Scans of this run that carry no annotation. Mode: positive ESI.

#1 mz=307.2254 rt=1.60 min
(307.2232,100)
(305.2391,5)
(305.1641,11)
(278.9428,6)
(261.2211,18)
(251.1663,7)
(247.0949,5)
(242.9824,6)
(230.9554,10)
(228.0029,6)
(163.1463,6)
(158.9610,6)
(136.9691,7)
(98.9885,10)

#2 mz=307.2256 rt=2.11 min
(307.2236,100)
(305.1226,7)
(284.1828,7)
(261.2188,8)
(248.9709,12)
(243.2050,13)
(230.9562,12)
(223.1603,8)
(214.9839,11)
(191.0828,8)
(183.0096,8)
(139.1110,7)
(137.1321,7)
(133.0997,7)

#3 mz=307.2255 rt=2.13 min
(307.2242,100)
(305.1492,11)
(278.8330,8)
(250.9581,6)
(243.2027,6)
(238.8736,6)
(231.0726,6)
(217.1911,7)
(214.9933,7)
(208.9153,7)
(172.0896,7)
(155.0085,7)
(101.0026,6)
(88.9478,8)

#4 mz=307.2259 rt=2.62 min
(307.2215,100)
(305.2509,13)
(305.1550,22)
(289.6812,9)
(282.9189,10)
(264.1552,9)
(247.0509,12)
(240.0560,12)
(229.1522,9)
(217.9342,10)
(178.9742,9)
(159.1115,9)
(152.9412,9)
(101.9609,11)

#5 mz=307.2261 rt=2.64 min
(307.2233,100)
(305.2033,6)
(305.1562,13)
(264.9001,5)
(260.0922,6)
(251.1506,5)
(230.9556,12)
(227.0883,6)
(221.0513,6)
(175.8859,5)
(163.1464,5)
(153.1335,6)
(136.9767,8)
(135.0817,6)

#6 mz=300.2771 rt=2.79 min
(300.2750,100)
(282.1667,10)
(266.1326,10)
(263.7353,11)
(240.9877,18)
(225.0273,15)
(220.9271,14)
(219.1026,19)
(216.0611,13)
(162.9712,18)
(149.9703,12)
(140.1440,19)
(127.1112,11)
(50.9647,11)

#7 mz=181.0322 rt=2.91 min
(181.0315,100)
(179.0148,16)
(164.0676,3)
(162.9726,3)
(162.0541,3)
(156.1352,13)
(153.0920,3)
(153.0374,4)
(141.9571,3)
(125.0050,6)
(101.0048,4)
(97.9671,4)
(97.0077,5)
(91.0534,3)

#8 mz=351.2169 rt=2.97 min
(349.1954,100)
(331.1790,31)
(301.0992,15)
(281.1475,13)
(273.1515,13)
(259.1651,14)
(251.0400,12)
(239.1473,19)
(185.0155,13)
(177.0703,13)
(159.1241,13)
(153.0521,15)
(122.1101,13)
(105.0815,13)

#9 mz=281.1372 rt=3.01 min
(281.1337,100)
(279.1918,4)
(279.1575,5)
(263.0828,3)
(242.1296,3)
(233.1165,3)
(223.0907,8)
(205.0271,3)
(202.0838,15)
(191.1053,4)
(171.0835,3)
(167.0618,4)
(133.0975,3)
(121.0656,3)

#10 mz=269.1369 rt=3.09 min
(269.1353,100)
(267.1553,10)
(267.1190,18)
(245.0521,10)
(230.9759,9)
(223.1315,12)
(205.1224,12)
(197.1445,11)
(197.0467,10)
(185.0834,9)
(153.0227,10)
(141.0733,8)
(98.9767,11)
(98.0994,10)

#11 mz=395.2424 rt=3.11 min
(395.2393,100)
(393.2195,46)
(351.1747,22)
(335.2234,12)
(287.1429,7)
(283.0295,6)
(235.1322,6)
(166.0700,7)
(162.1067,7)
(161.0935,7)
(99.0637,6)
(99.0498,7)
(95.0831,7)
(82.0046,6)

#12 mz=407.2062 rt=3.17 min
(407.2037,50)
(405.2187,39)
(365.1908,100)
(363.1772,48)
(335.1891,24)
(318.1830,25)
(318.1713,24)
(316.1616,33)
(249.1406,57)
(241.1745,28)
(241.0675,24)
(221.0732,24)
(195.1354,50)
(185.1266,30)

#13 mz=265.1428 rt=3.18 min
(265.1408,100)
(263.1598,1)
(263.1247,15)
(263.0489,1)
(247.1284,1)
(245.1498,1)
(227.1395,1)
(219.1311,1)
(219.0983,1)
(199.1449,1)
(187.0724,1)
(162.0981,1)
(133.0997,1)
(131.0851,1)

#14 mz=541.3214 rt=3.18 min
(541.3174,100)
(539.2820,14)
(477.3226,8)
(471.3260,8)
(447.2998,23)
(408.2202,15)
(403.2170,8)
(362.1851,9)
(321.1464,9)
(265.1415,23)
(211.0815,8)
(199.1111,8)
(133.1043,10)
(97.0300,7)

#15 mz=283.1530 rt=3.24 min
(283.1513,49)
(281.1345,22)
(263.1656,9)
(260.1117,8)
(258.0775,7)
(221.1204,16)
(204.1063,20)
(203.1033,100)
(177.1131,6)
(169.0462,13)
(163.1060,6)
(141.0577,7)
(125.0932,6)
(101.0049,6)

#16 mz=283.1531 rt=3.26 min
(283.1497,100)
(281.1376,21)
(264.1621,5)
(258.0768,10)
(240.2507,5)
(240.1613,5)
(223.1292,5)
(204.1081,10)
(203.1024,92)
(181.1190,4)
(169.0479,6)
(165.0910,4)
(123.0379,4)
(109.1061,4)

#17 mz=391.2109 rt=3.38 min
(391.2055,100)
(389.1932,24)
(373.1889,90)
(348.2342,17)
(261.1068,24)
(235.1281,17)
(231.0993,24)
(205.0818,17)
(191.0641,22)
(171.0881,17)
(155.0701,22)
(133.0993,26)
(132.9914,16)
(121.0992,16)

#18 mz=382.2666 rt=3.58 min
(382.2623,100)
(380.2086,55)
(347.1926,24)
(334.1773,27)
(333.1949,23)
(260.1053,29)
(254.0897,25)
(239.1016,24)
(209.0692,24)
(206.0859,23)
(197.1307,25)
(167.0890,24)
(104.0600,24)
(95.0852,25)

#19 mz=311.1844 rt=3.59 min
(309.1684,100)
(309.1326,27)
(294.2127,46)
(293.2080,86)
(293.1729,23)
(291.1943,55)
(277.1785,25)
(275.1992,51)
(262.1473,31)
(261.1431,25)
(235.1681,40)
(221.1461,38)
(189.1266,28)
(159.1135,29)

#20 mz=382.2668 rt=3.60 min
(382.2615,100)
(380.2169,74)
(379.2256,24)
(291.1434,27)
(291.0823,31)
(211.1075,32)
(203.1361,22)
(199.0297,22)
(193.1159,28)
(163.1057,24)
(146.9728,22)
(133.1019,24)
(123.0445,26)
(105.0694,24)

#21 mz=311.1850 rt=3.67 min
(311.1822,100)
(309.2018,5)
(309.1682,10)
(293.2073,12)
(291.1964,5)
(279.1537,6)
(277.1775,5)
(263.1598,6)
(261.1430,6)
(235.1289,8)
(222.1553,7)
(221.1490,53)
(137.0208,9)
(125.0219,5)

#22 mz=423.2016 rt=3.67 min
(423.1997,100)
(421.2521,5)
(421.1416,4)
(416.6728,4)
(351.1600,4)
(324.2110,4)
(323.8205,5)
(253.0123,4)
(239.1695,4)
(236.1349,4)
(205.1641,5)
(203.8435,4)
(197.0386,4)
(183.9482,4)

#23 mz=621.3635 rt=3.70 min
(334.1657,27)
(333.2004,15)
(333.1640,100)
(332.1902,6)
(331.1921,10)
(316.1589,9)
(315.1540,19)
(301.1364,7)
(295.1161,6)
(285.1388,10)
(249.1754,5)
(239.1403,9)
(179.1424,6)
(159.0011,13)

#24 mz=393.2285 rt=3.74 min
(393.2236,100)
(391.2079,7)
(375.2135,6)
(347.1800,4)
(313.1836,3)
(311.1826,3)
(306.1789,7)
(250.1531,23)
(249.1439,9)
(236.1332,5)
(235.1295,18)
(222.1557,3)
(207.0961,3)
(205.0828,3)

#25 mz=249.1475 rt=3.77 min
(249.1445,100)
(247.1763,7)
(209.0793,6)
(190.1594,7)
(187.1076,6)
(181.0359,7)
(165.0457,7)
(150.0238,6)
(147.8983,7)
(147.1127,6)
(131.0798,7)
(109.0998,7)
(103.0532,7)
(87.0286,7)

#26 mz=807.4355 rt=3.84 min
(439.1968,9)
(438.1945,22)
(437.1923,100)
(394.2263,6)
(393.2264,16)
(312.1823,3)
(235.1294,7)

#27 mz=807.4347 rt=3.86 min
(440.1967,4)
(439.1969,5)
(438.1945,31)
(437.1918,100)
(436.2479,3)
(394.2271,8)
(393.2240,21)
(250.1530,4)
(249.9946,3)
(240.1984,3)
(236.1348,3)
(235.1262,5)
(185.0835,3)
(174.9792,3)

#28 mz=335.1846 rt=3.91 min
(317.2162,68)
(295.1890,97)
(293.1864,69)
(271.1683,59)
(247.1702,100)
(243.1762,58)
(220.0818,57)
(191.1434,67)
(169.1054,57)
(161.1341,82)
(155.1003,57)
(147.1031,61)
(133.1003,64)
(121.0721,75)

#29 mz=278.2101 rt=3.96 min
(278.2082,100)
(276.1114,9)
(269.1413,8)
(265.1044,11)
(257.0168,8)
(252.1074,8)
(245.1468,8)
(221.1166,9)
(187.9785,11)
(181.9102,8)
(170.1294,8)
(168.0976,7)
(112.0846,7)
(109.0979,7)

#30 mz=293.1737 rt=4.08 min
(293.1704,100)
(291.1939,8)
(291.1559,12)
(274.2138,4)
(261.1428,5)
(255.0387,4)
(245.1495,3)
(239.1602,4)
(225.0760,3)
(219.1024,3)
(214.0935,3)
(160.1306,12)
(151.1522,3)
(142.1234,3)

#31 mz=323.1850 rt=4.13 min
(321.2039,100)
(321.1564,11)
(307.1043,9)
(285.2819,20)
(285.0500,9)
(279.2278,16)
(277.2061,19)
(276.2074,9)
(245.0752,9)
(240.1645,8)
(236.1195,9)
(213.0933,9)
(139.1158,9)
(113.0180,12)

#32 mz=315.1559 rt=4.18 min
(315.1520,100)
(313.2277,8)
(293.0792,6)
(280.0977,6)
(277.1116,6)
(265.1303,6)
(201.0171,6)
(186.0894,6)
(161.0963,6)
(159.1168,6)
(143.1471,7)
(143.0899,6)
(136.0900,6)
(133.1021,6)

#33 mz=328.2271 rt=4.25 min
(328.2234,100)
(294.2722,8)
(287.3152,6)
(287.1230,7)
(286.3040,6)
(268.1299,6)
(267.2106,12)
(262.9278,6)
(256.2674,6)
(219.9726,8)
(189.1618,5)
(169.1017,7)
(155.1003,6)
(141.0710,5)

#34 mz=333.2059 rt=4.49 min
(333.2012,100)
(331.2014,22)
(331.1270,8)
(317.2110,8)
(289.1798,16)
(283.1129,15)
(278.9456,9)
(275.1602,11)
(273.1816,10)
(258.2908,9)
(256.1697,9)
(207.0951,10)
(204.1099,8)
(203.1499,9)

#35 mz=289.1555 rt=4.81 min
(289.1526,100)
(287.1968,13)
(286.3104,9)
(273.2136,15)
(268.1198,8)
(250.0697,8)
(243.0940,10)
(233.0907,37)
(209.1454,8)
(193.1545,9)
(177.0292,21)
(161.1365,12)
(160.1300,15)
(67.8910,10)

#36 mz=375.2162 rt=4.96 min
(375.2115,100)
(373.2049,8)
(360.4406,4)
(348.2310,3)
(337.9713,4)
(331.1491,3)
(308.9411,3)
(294.8806,3)
(276.9715,3)
(253.1319,3)
(226.9461,3)
(207.0838,3)
(197.1219,3)
(90.9790,3)

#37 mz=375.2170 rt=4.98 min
(375.2129,100)
(373.2116,5)
(350.9330,3)
(336.2285,3)
(318.2104,3)
(317.2059,3)
(299.1707,3)
(292.9460,3)
(269.1867,3)
(250.1705,3)
(214.0237,3)
(167.1003,3)
(151.0250,3)
(127.0752,3)

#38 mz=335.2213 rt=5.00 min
(335.2193,100)
(333.2024,36)
(288.1634,16)
(287.1587,21)
(273.1780,10)
(264.1459,9)
(258.2716,13)
(256.2610,12)
(247.1280,10)
(243.1439,9)
(219.1321,12)
(207.1257,11)
(207.0976,11)
(206.1253,16)

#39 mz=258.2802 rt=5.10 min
(258.2783,100)
(256.2626,17)
(243.1655,8)
(240.1426,4)
(239.2090,5)
(217.9521,4)
(207.1756,7)
(199.1532,5)
(190.1681,4)
(175.9835,5)
(169.1001,5)
(155.1077,4)
(115.0753,4)
(101.9530,5)

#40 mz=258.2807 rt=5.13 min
(258.2776,100)
(256.3087,8)
(256.2609,13)
(240.2630,4)
(238.0960,4)
(210.1100,4)
(207.1763,4)
(201.1327,5)
(201.0508,4)
(181.0279,5)
(165.1353,5)
(156.1530,5)
(133.0854,4)
(113.1300,5)

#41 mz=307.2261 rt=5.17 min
(305.2060,61)
(305.1549,100)
(272.9062,35)
(272.1307,62)
(269.1838,37)
(267.8889,35)
(259.2040,35)
(229.1737,42)
(217.1920,35)
(204.8875,39)
(163.1236,40)
(129.0868,38)
(123.1175,68)
(97.1026,42)

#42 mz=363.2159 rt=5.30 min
(363.2123,100)
(361.2321,41)
(343.2200,7)
(324.8731,6)
(314.9343,7)
(299.1129,7)
(298.9478,9)
(284.9276,8)
(282.9099,7)
(230.8696,7)
(206.1196,8)
(191.9942,6)
(149.0914,7)
(123.1171,9)

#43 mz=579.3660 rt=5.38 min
(579.3591,79)
(577.3304,19)
(562.3277,22)
(323.2160,25)
(321.1794,16)
(321.1315,31)
(320.2062,14)
(319.1258,14)
(311.1915,13)
(309.1778,13)
(302.1811,20)
(301.1727,100)
(279.1864,17)
(278.0955,12)

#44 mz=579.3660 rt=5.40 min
(577.2710,10)
(538.3684,10)
(328.2030,9)
(324.2208,15)
(323.2173,28)
(321.1285,34)
(320.2144,12)
(310.1856,13)
(303.1819,9)
(302.1775,20)
(301.1722,100)
(289.1630,9)
(279.1892,11)
(195.8551,9)

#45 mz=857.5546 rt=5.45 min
(857.5436,44)
(580.3630,4)
(579.3598,11)
(303.1773,4)
(302.1769,17)
(301.1740,100)

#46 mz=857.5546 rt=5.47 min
(857.5458,61)
(599.3007,3)
(580.3539,5)
(579.3588,9)
(303.1760,4)
(302.1753,26)
(301.1733,100)
(295.1576,3)

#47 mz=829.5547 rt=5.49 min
(579.3604,22)
(575.3496,9)
(574.3434,27)
(573.3431,100)
(557.3763,7)
(302.1772,3)
(301.1734,36)

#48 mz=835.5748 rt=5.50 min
(581.3602,6)
(580.3589,15)
(579.3589,71)
(576.3536,3)
(575.3469,4)
(303.1663,4)
(302.1757,29)
(301.1735,100)
(295.1535,4)
(203.2579,3)

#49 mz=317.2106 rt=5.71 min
(317.2066,100)
(315.2227,15)
(315.1891,5)
(315.1476,3)
(315.1031,3)
(275.9255,2)
(268.0804,2)
(259.2802,2)
(242.1171,2)
(235.2205,2)
(190.1656,3)
(189.1641,2)
(150.0626,2)
(129.0526,2)

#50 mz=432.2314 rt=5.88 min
(432.2287,100)
(430.3158,13)
(430.2616,5)
(397.0977,8)
(384.1288,5)
(381.0649,5)
(363.2451,5)
(361.2275,6)
(317.0897,6)
(301.1687,5)
(291.9286,5)
(264.0845,5)
(226.9495,6)
(193.1187,5)

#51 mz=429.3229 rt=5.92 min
(426.1141,54)
(415.2636,53)
(409.0490,58)
(395.0673,100)
(387.1148,55)
(383.8791,64)
(367.8625,68)
(350.1916,68)
(332.0629,53)
(311.2863,51)
(278.9396,61)
(271.0056,54)
(255.1280,55)
(226.9533,100)

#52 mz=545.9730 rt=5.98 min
(545.9676,66)
(543.9667,20)
(405.9146,9)
(403.9054,16)
(230.9665,8)
(191.9733,7)
(189.9726,26)
(187.9774,23)
(152.0010,11)
(144.0663,14)
(143.0624,100)
(142.8421,7)
(113.0219,15)
(112.0186,35)

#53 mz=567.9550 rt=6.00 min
(567.9512,100)
(565.9520,60)
(532.9730,18)
(531.9713,14)
(529.9754,15)
(495.9935,17)
(494.0101,10)
(362.2489,13)
(355.7288,11)
(312.1256,10)
(299.1509,10)
(299.0236,10)
(226.9398,10)
(112.0220,12)

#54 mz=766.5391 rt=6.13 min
(766.5339,100)
(721.5241,31)
(700.5715,28)
(679.4034,40)
(668.4651,33)
(616.7301,30)
(604.7140,28)
(566.2731,28)
(469.2925,27)
(426.0151,31)
(361.1991,38)
(288.9163,28)
(247.2055,26)
(154.0608,36)

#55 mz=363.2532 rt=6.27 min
(363.2493,100)
(361.2357,14)
(361.1723,4)
(325.1428,3)
(305.1086,3)
(287.3083,3)
(286.3066,4)
(237.1020,3)
(235.1599,3)
(226.9520,4)
(177.1578,3)
(175.1054,3)
(158.9647,5)
(146.9858,3)

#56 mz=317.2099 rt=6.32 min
(317.2067,100)
(315.2263,40)
(315.1492,14)
(292.9592,7)
(287.1561,8)
(283.1632,9)
(277.0508,11)
(274.9115,8)
(258.2780,9)
(256.9491,8)
(255.9770,8)
(254.8096,7)
(240.7410,12)
(212.1059,9)

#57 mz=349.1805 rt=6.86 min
(349.1775,100)
(347.2589,9)
(295.1543,5)
(287.9227,5)
(285.0525,5)
(261.1235,6)
(255.8023,5)
(243.2183,9)
(184.0747,7)

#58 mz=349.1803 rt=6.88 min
(349.1760,100)
(347.1289,8)
(311.1385,9)
(309.1985,5)
(305.2057,8)
(284.1524,8)
(278.9393,9)
(264.0356,10)
(263.1631,8)
(198.8667,8)
(172.9549,8)
(152.0614,8)
(149.0211,8)

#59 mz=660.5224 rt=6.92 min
(350.2919,4)
(349.2906,24)
(348.2864,100)
(335.2153,11)
(217.0863,3)

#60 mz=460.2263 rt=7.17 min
(460.2224,100)
(418.8853,4)
(415.8113,5)
(413.0359,5)
(356.1160,11)
(280.1890,6)
(279.1955,7)
(265.1659,5)
(215.0792,5)
(214.1199,4)
(157.0212,6)
(155.0263,13)
(151.0765,5)
(142.0774,4)

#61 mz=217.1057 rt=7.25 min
(217.1037,100)
(215.1285,13)
(215.0818,7)
(207.0265,5)
(197.1638,6)
(184.0880,6)
(181.9877,5)
(173.0229,5)
(155.1447,8)
(119.0655,6)

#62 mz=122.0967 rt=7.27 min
(122.0943,100)
(107.0707,13)
(106.0606,7)
(94.0592,6)

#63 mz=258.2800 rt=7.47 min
(258.2778,100)
(256.2608,7)
(236.0858,6)
(233.8981,7)
(207.1725,11)
(193.0524,10)
(189.1632,36)
(181.1566,7)
(165.1610,13)
(164.1522,8)
(155.0260,8)
(123.1196,7)
(84.9872,8)
(62.9119,8)

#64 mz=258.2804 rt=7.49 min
(258.2769,100)
(256.2955,6)
(256.2596,12)
(256.2190,6)
(256.1903,6)
(248.8968,6)
(207.1734,11)
(189.1592,11)
(143.1443,9)
(128.0777,6)
(125.0949,7)
(123.0745,6)
(119.0838,8)
(82.1054,6)

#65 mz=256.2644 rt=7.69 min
(256.2620,100)
(237.2183,3)
(208.9411,3)
(207.1742,4)
(190.1643,3)
(189.1633,3)
(182.0576,3)
(168.0715,3)
(165.1556,2)
(161.1339,3)
(141.0543,3)
(125.1329,5)
(119.1199,3)
(116.1131,3)

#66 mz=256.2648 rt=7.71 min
(256.2626,100)
(240.2629,2)
(238.9166,2)
(236.9517,2)
(233.1041,2)
(232.0508,2)
(212.2298,2)
(197.1080,2)
(193.1241,2)
(190.1638,2)
(189.1639,3)
(172.1706,2)
(163.1463,2)
(155.0333,2)

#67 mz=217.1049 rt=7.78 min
(217.1039,100)
(215.1260,8)
(215.0472,6)
(204.9815,7)
(200.9240,7)
(190.0526,8)
(176.1131,7)
(169.0796,5)
(116.9641,6)

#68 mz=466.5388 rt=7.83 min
(466.5334,100)
(464.3081,7)
(464.2321,5)
(463.2970,11)
(359.2066,6)
(330.8961,5)
(310.9143,5)
(302.8498,5)
(301.1691,5)
(270.0988,5)
(259.8228,5)
(251.8673,6)
(205.1639,6)
(107.9657,5)

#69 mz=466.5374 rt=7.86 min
(466.5341,100)
(464.7814,6)
(464.2754,6)
(463.7780,14)
(463.3126,7)
(463.2776,10)
(449.3021,6)
(409.2910,7)
(405.1941,6)
(327.9259,5)
(283.1774,6)
(271.3138,5)
(265.9586,7)
(261.9929,6)

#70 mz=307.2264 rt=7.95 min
(307.2236,100)
(305.3079,4)
(305.1958,5)
(305.1563,35)
(305.0888,3)
(303.1277,3)
(300.7000,4)
(262.2545,4)
(260.8832,3)
(220.9307,4)
(174.0961,3)
(167.0237,3)
(133.1047,4)
(105.9447,3)

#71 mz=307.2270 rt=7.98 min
(307.2241,100)
(305.2654,3)
(305.1564,18)
(288.1459,4)
(279.6915,3)
(259.2361,3)
(225.1062,3)
(195.0932,3)
(193.0552,4)
(181.1540,3)
(178.8309,3)
(167.0130,3)
(159.1093,3)
(135.1142,3)

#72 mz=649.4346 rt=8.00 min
(649.4291,100)
(647.4128,7)
(604.3831,9)
(603.3779,21)
(562.4013,4)
(462.3298,4)
(461.2905,8)
(364.2524,3)
(360.8568,4)
(279.1908,12)
(275.1596,3)
(234.1142,3)
(223.1246,4)
(171.0079,4)

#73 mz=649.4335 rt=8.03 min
(649.4270,100)
(647.3864,7)
(604.3848,6)
(603.4666,4)
(603.3817,17)
(446.8955,4)
(366.1996,4)
(347.1801,4)
(279.1915,9)
(236.1326,4)
(226.9507,6)
(221.1310,4)
(219.1330,7)
(153.0570,4)

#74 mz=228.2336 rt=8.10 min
(228.2303,100)
(226.1696,5)
(212.0679,7)
(204.1523,5)
(188.9504,6)
(186.9536,16)
(183.0680,5)
(145.9258,8)
(143.9573,5)
(142.9894,5)
(140.1406,5)
(114.9511,5)
(111.0792,5)
(103.0367,5)

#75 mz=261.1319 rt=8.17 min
(261.1308,100)
(259.2801,12)
(259.1170,8)
(259.0779,19)
(258.2739,18)
(243.9702,6)
(242.1147,6)
(213.1658,5)
(206.1172,6)
(203.0285,7)
(127.8978,6)
(106.0674,8)

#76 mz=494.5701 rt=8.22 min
(494.5637,100)
(492.5527,4)
(491.1992,5)
(463.7906,5)
(453.7894,5)
(433.7284,5)
(396.3843,4)
(356.9056,4)
(356.8342,4)
(347.2222,5)
(288.9208,9)
(270.8616,5)
(243.9423,5)
(226.9504,11)

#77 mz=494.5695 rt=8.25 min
(494.5627,100)
(476.5247,4)
(472.7956,4)
(453.8223,5)
(430.2278,4)
(427.8367,4)
(425.1461,4)
(409.8055,4)
(408.1834,5)
(294.9420,4)
(288.9209,4)
(177.1629,4)
(177.1073,4)
(137.1295,4)

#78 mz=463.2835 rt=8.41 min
(463.2811,100)
(461.2770,20)
(460.4908,20)
(440.1470,25)
(438.2283,20)
(393.2071,21)
(385.8543,27)
(375.0891,20)
(335.1889,25)
(243.7553,19)
(189.0493,31)
(127.1469,27)
(90.9771,26)

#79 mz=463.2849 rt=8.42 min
(463.2916,100)
(461.3321,21)
(461.2911,39)
(437.2950,24)
(397.2235,26)
(393.2745,22)
(385.2169,20)
(351.3276,21)
(335.1958,20)
(314.2916,20)
(279.1882,28)
(262.8884,24)
(192.9495,27)
(97.9691,24)

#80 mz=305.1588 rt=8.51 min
(305.1549,100)
(303.3022,6)
(303.1913,6)
(303.1365,6)
(303.1009,6)
(268.8951,7)
(245.1206,7)
(223.9301,6)
(223.1682,6)
(211.0401,6)
(208.1758,7)
(183.0627,6)
(158.0133,6)

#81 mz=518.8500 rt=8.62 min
(517.2301,100)
(515.8549,72)
(486.2973,89)
(485.7971,98)
(485.3103,69)
(485.2796,97)
(475.1044,72)
(459.9009,75)
(391.8429,72)
(386.1861,67)
(383.8312,70)
(364.1906,70)
(276.1601,93)
(270.3139,69)

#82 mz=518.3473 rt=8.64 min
(518.3479,73)
(516.3948,100)
(498.9061,55)
(485.2944,49)
(476.2738,51)
(475.9090,57)
(463.1135,51)
(460.7138,49)
(436.7803,61)
(390.4035,56)
(313.3194,69)
(264.9229,49)
(186.1356,53)
(158.9763,69)

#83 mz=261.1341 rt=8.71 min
(259.2821,94)
(259.2195,47)
(259.1117,51)
(259.0681,100)
(236.9026,58)
(231.2631,65)
(217.0801,51)
(210.1800,43)
(125.9848,47)
(117.0780,45)

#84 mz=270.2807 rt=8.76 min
(270.2769,100)
(268.2723,4)
(251.2034,5)
(222.8950,3)
(191.0629,4)
(189.1584,4)

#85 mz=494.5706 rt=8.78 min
(492.8009,51)
(491.2147,47)
(455.3088,47)
(455.1279,59)
(411.1876,63)
(290.9182,55)
(288.9203,100)
(270.3145,70)
(243.2781,52)
(226.9394,47)
(200.1958,57)
(171.2128,80)
(155.0947,65)
(90.9749,53)

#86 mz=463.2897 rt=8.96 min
(463.2918,100)
(461.3331,25)
(460.3843,27)
(393.2989,21)
(357.2172,24)
(337.1523,22)
(335.9620,26)
(298.0884,22)
(259.0725,18)
(242.2840,48)
(226.9552,27)
(164.9332,30)
(146.0716,29)

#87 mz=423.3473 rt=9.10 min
(423.3446,100)
(421.2336,4)
(420.3171,4)
(419.2731,4)
(385.0701,4)
(382.2982,4)
(363.1600,4)
(357.2295,4)
(296.9254,4)
(292.8889,4)
(288.9238,13)
(240.8748,4)
(220.9453,6)
(216.9225,4)

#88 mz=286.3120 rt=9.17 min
(286.3090,100)
(284.3291,11)
(284.2910,15)
(269.3080,7)
(268.2980,12)
(267.2672,6)
(252.8286,6)
(223.1903,6)
(217.8936,9)
(184.0722,6)
(161.0383,7)
(160.1177,8)
(133.0975,6)
(117.0697,6)

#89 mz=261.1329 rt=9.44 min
(261.1301,100)
(259.2769,12)
(259.1968,5)
(259.1071,6)
(259.0762,10)
(228.1768,7)
(216.8923,5)
(211.9233,6)
(130.8996,7)

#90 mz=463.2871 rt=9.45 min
(460.7980,80)
(451.2139,75)
(440.9528,75)
(423.2543,76)
(398.0372,88)
(393.2312,98)
(373.2100,98)
(341.2280,92)
(337.1628,80)
(334.8352,100)
(333.2637,73)
(317.2307,82)
(270.3148,82)
(242.2782,73)

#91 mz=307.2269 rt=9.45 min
(307.2268,8)
(305.2514,11)
(305.1552,100)
(305.1150,8)
(290.1656,9)
(281.8719,10)
(277.0275,8)
(273.8630,11)
(126.9718,8)

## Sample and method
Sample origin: Cyanobacteria
Instrument: maXis
Study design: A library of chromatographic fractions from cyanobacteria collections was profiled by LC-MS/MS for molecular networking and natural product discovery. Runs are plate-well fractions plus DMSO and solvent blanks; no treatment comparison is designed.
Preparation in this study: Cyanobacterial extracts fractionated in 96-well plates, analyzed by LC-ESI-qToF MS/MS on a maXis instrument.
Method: LC-ESI-qToF MS/MS, maXis
Study: Cyanobacteria
MassIVE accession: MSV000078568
